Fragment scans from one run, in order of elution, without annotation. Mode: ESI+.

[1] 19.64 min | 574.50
strong (>30%): 503.256 562.328 563.333
medium (5-30%): 104.108 504.258 524.374 550.625 564.333 565.328
weak (<5%): 184.075 505.254 551.381 567.338 571.344

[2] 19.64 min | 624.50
strong (>30%): 184.073 355.069 546.350 562.326 610.183 611.179 611.352 612.175 612.354 613.358 616.173 617.425
medium (5-30%): 563.321 620.286

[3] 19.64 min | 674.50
strong (>30%): 655.386 656.498 657.500
medium (5-30%): 157.124 184.074 562.323 653.435 656.384 657.385 658.501 661.452 662.439 665.448 666.441

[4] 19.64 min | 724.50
strong (>30%): 184.073 703.573 704.581 722.502
medium (5-30%): 562.323 563.327 682.451 700.405 701.402 705.471 705.574 706.566 713.502 718.562

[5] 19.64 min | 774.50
strong (>30%): 184.073 562.327 563.331 756.544 757.563 758.227 766.534 767.535 768.539
medium (5-30%): 753.518 759.504 760.589 765.520 769.528

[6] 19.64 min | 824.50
strong (>30%): 184.074 562.326 806.573 807.567
medium (5-30%): 307.263 563.332 804.556 808.569 810.557 811.555 814.480 815.476 818.502 820.536

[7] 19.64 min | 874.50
strong (>30%): 562.328 869.565
medium (5-30%): 307.263 459.291 503.258 546.351 547.351 563.334 564.338 854.585 858.530 861.038 870.061 870.562

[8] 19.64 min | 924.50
strong (>30%): 546.358 562.332 563.333
medium (5-30%): 547.358 564.335 627.545 902.048 903.562 908.245 908.662 913.597 914.081 917.490 920.675

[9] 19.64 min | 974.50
strong (>30%): 546.348 562.324
medium (5-30%): 524.370 547.354 563.330 564.326 958.145 959.142 964.559 965.600 968.613
weak (<5%): 298.345 525.364 966.528

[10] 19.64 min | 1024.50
strong (>30%): 546.348 562.325
medium (5-30%): 524.369 547.354 563.329 564.328 565.334 1018.661 1022.591
weak (<5%): 503.254 741.530 1000.676 1011.693 1012.626

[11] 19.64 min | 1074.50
strong (>30%): 562.327
medium (5-30%): 298.341 503.254 546.349 563.328 564.326 1054.657 1060.609 1064.630 1066.669 1068.092 1068.762 1069.687 1070.703

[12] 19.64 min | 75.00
strong (>30%): 59.048
medium (5-30%): 53.002 53.037 60.047 61.031 69.044
weak (<5%): 51.021 55.052 60.080 67.053 68.045 70.063 72.042 72.075

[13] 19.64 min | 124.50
strong (>30%): 58.065 59.050 65.039 118.087 121.029
medium (5-30%): 55.055 59.074 72.082 73.065 77.039 91.053 93.057 108.082 122.097

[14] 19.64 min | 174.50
strong (>30%): 149.022 158.153
medium (5-30%): 59.049 65.038 73.063 132.078 135.045 135.098 158.098 159.153 162.115 163.037 164.103 170.097

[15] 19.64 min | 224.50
strong (>30%): 149.023 205.155
medium (5-30%): 121.029 129.066 155.072 159.063 175.150 206.160 207.171 215.125 217.106 219.178 220.180 222.114

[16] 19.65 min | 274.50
strong (>30%): 149.021
medium (5-30%): 57.068 74.094 150.024 205.085
weak (<5%): 60.079 72.079 121.026 201.044 206.089 251.200 256.297 259.200 270.313

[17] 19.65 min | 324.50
strong (>30%): 149.058 181.085 237.148 295.225 300.351 301.139 304.297 317.114
medium (5-30%): 107.047 147.078 186.222 281.246 310.231 317.207

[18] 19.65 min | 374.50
strong (>30%): 149.023 163.075 279.230 319.265 329.247 331.262 343.260 347.256 349.271 350.280 355.070 355.275 361.278 365.259

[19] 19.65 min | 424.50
strong (>30%): 149.022 185.119 279.227 347.314 387.327 393.314 401.269 401.328 403.324 405.333 413.341 414.353 419.315 421.326

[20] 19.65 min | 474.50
strong (>30%): 341.015 421.328 429.086 429.331 437.321 445.120 445.325 447.342 452.370 457.233 458.236 461.322 463.338 465.353

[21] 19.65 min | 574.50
strong (>30%): 503.255 562.327 563.330
medium (5-30%): 104.106 504.256 550.626 564.329 565.330 567.325
weak (<5%): 505.255 524.373 559.475 561.321 571.334

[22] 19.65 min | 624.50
strong (>30%): 355.070 562.325 610.185 611.186 611.356 612.181 612.358 613.357 617.426
medium (5-30%): 133.085 184.073 563.325 616.175 618.425

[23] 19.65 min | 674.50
strong (>30%): 655.380 656.492 657.496
medium (5-30%): 157.120 184.071 307.261 562.324 653.434 656.370 657.374 658.498 661.440 662.439 663.436

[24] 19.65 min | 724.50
strong (>30%): 184.071 703.572 704.574 722.497
medium (5-30%): 562.323 682.452 700.409 701.393 702.403 705.577 706.563 713.501 714.496 717.518

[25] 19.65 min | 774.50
strong (>30%): 184.072 562.325 756.550 757.559 759.230 766.528 768.507 770.511 771.542
medium (5-30%): 760.232 763.484 765.502 767.506 767.555

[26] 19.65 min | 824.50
strong (>30%): 562.325 806.568 807.576
medium (5-30%): 184.073 563.333 803.514 804.036 804.535 808.576 810.565 811.541 815.531 818.526 820.528

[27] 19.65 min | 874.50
strong (>30%): 562.322 869.556
medium (5-30%): 546.356 563.334 853.461 854.584 858.012 858.544 864.629 867.591 868.545 870.069 870.568 872.588

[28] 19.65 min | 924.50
strong (>30%): 546.347 562.326
medium (5-30%): 547.355 563.328 564.335 627.528 901.556 902.029 904.588 908.646 911.578 913.596 914.578 920.466

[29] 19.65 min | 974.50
strong (>30%): 562.327
medium (5-30%): 524.366 546.350 547.354 563.323 564.327 950.596 952.612 955.642 956.561 957.598 959.542 963.491 972.641

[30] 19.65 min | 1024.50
strong (>30%): 546.358 562.326
medium (5-30%): 524.374 547.358 563.328 564.325 565.328 1000.599 1008.671 1011.761 1012.597 1014.578 1020.614 1022.641

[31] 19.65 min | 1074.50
strong (>30%): 562.331
medium (5-30%): 298.351 546.364 563.337 564.331 1052.671 1052.988 1061.570 1062.928 1065.637 1069.402 1069.727 1070.658 1071.639

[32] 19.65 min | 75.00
strong (>30%): 59.050
medium (5-30%): 53.003 60.053 61.030 65.040 69.045 70.065 72.042
weak (<5%): 53.038 55.052 58.029 60.080 67.988 73.065

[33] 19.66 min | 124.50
strong (>30%): 58.066 59.048 65.039 118.086 121.029
medium (5-30%): 55.054 59.072 72.079 73.064 81.072 93.035 108.081 120.089 122.097

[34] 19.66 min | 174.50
strong (>30%): 149.021 158.153
medium (5-30%): 73.062 91.050 93.060 121.027 133.067 135.041 135.095 150.025 158.096 159.154 163.037 170.098

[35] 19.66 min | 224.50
strong (>30%): 149.024 205.158
medium (5-30%): 73.062 112.896 121.028 129.072 147.118 150.028 159.068 165.066 206.167 217.109 219.173 220.183

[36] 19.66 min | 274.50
strong (>30%): 149.023
medium (5-30%): 74.096 150.025 205.087
weak (<5%): 57.069 58.066 60.080 95.086 121.028 201.044 217.196 256.299 261.222 270.288

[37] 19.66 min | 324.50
strong (>30%): 147.081 149.060 181.086 186.221 237.148 281.250 295.230 300.352 301.145 317.114 319.221
medium (5-30%): 107.050 277.220 304.305

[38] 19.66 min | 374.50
strong (>30%): 149.024 279.233 319.264 329.249 331.260 332.266 343.265 347.261 349.275 355.283 361.270 365.268 368.318 371.289

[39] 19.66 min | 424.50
strong (>30%): 279.232 369.295 383.297 387.322 401.288 403.318 411.332 412.326 413.336 419.312 421.333
medium (5-30%): 105.033 319.232 373.297

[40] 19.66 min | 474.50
strong (>30%): 341.014 403.325 429.088 429.335 445.117 445.336 447.344 452.377 457.238 461.326 463.343 465.355
medium (5-30%): 431.350 458.234

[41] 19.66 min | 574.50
strong (>30%): 503.253 562.326 563.329
medium (5-30%): 104.107 504.254 550.625 564.331 565.338 567.328
weak (<5%): 505.254 559.396 559.472 561.311 571.341

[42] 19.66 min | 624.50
strong (>30%): 355.069 562.323 610.187 611.190 611.353 612.353 616.174 617.425
medium (5-30%): 184.073 612.176 613.350 615.433 618.433 619.481

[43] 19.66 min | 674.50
strong (>30%): 655.382 656.494 657.493
medium (5-30%): 157.122 184.072 562.327 639.464 653.431 656.381 657.389 658.497 661.442 662.441 663.416

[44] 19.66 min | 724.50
strong (>30%): 184.074 703.578 704.579 722.506
medium (5-30%): 562.327 682.464 700.416 701.415 705.585 706.516 713.502 715.366 715.466 717.577

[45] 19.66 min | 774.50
strong (>30%): 184.074 562.331 756.545 757.561 758.210 760.588 766.532 767.538 768.534 769.560 770.510
medium (5-30%): 758.504 758.568 760.211

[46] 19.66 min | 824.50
strong (>30%): 562.324 806.572 807.577
medium (5-30%): 184.073 563.338 803.527 804.559 805.569 808.576 810.569 811.551 818.510 820.544 821.529

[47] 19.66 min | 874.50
strong (>30%): 562.326 563.321 856.554 869.573 870.562
medium (5-30%): 546.352 564.321 854.581 858.525 860.614 862.481 865.359 869.520 870.067

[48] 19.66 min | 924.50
strong (>30%): 546.354 562.325 563.326
medium (5-30%): 524.374 547.357 564.329 902.506 907.582 909.583 911.622 913.589 914.572 920.656 921.645

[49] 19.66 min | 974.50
strong (>30%): 546.351 562.328
medium (5-30%): 503.264 524.372 547.358 561.291 563.332 564.330 953.500 957.532 958.124 965.550 971.513 972.655

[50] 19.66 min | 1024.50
strong (>30%): 546.350 562.328 563.327
medium (5-30%): 524.372 547.359 564.333 1001.602 1002.646 1003.209 1005.612 1009.629 1012.714 1019.680 1022.671

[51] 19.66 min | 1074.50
strong (>30%): 562.327
medium (5-30%): 503.253 546.361 563.329 564.326 1054.166 1057.601 1059.683 1060.685 1061.570 1062.520 1066.633 1067.610 1070.730

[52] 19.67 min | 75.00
strong (>30%): 59.049
medium (5-30%): 53.002 53.038 55.054 61.026 69.046 72.079
weak (<5%): 51.022 52.026 58.027 58.062 60.043 60.080 72.044

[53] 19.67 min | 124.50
strong (>30%): 59.049 65.039 73.064 118.085 121.027 122.093
medium (5-30%): 55.053 58.065 59.073 72.080 77.038 93.038 114.090 119.086

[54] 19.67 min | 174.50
strong (>30%): 149.023 158.153
medium (5-30%): 73.065 93.060 107.051 133.066 135.045 135.096 150.027 152.145 158.095 159.155 163.121 170.095

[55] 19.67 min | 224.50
strong (>30%): 149.024 205.158
medium (5-30%): 121.026 150.029 159.065 165.057 177.057 207.161 211.148 215.117 217.107 220.179 221.165 222.118

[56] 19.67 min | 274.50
strong (>30%): 149.023
medium (5-30%): 74.096 150.026 205.087
weak (<5%): 57.069 58.065 60.080 71.086 95.085 121.028 121.100 201.044 217.198 256.299

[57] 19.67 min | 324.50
strong (>30%): 147.080 181.084 186.219 217.194 281.244 295.225 300.350 301.143 304.300 310.234 317.114
medium (5-30%): 149.058 237.149 277.221

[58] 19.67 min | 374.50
strong (>30%): 149.021 279.228 329.241 331.261 343.259 347.263 349.275 350.284 353.264 355.274 371.296
medium (5-30%): 319.259 355.076 369.317

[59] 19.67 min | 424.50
strong (>30%): 221.153 279.231 347.319 373.286 391.298 401.277 403.316 405.245 405.345 411.317 413.338 414.350 419.312 421.334

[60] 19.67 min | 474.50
strong (>30%): 341.020 411.330 419.330 421.340 429.344 431.361 445.335 447.344 452.372 457.240 458.236 461.325 463.341 465.351

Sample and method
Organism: Homo sapiens
Mass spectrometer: TripleTOF 5600+
This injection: method: SWATH positive mode; material: serum; clinical group: NASH with hepatocellular carcinoma
Title: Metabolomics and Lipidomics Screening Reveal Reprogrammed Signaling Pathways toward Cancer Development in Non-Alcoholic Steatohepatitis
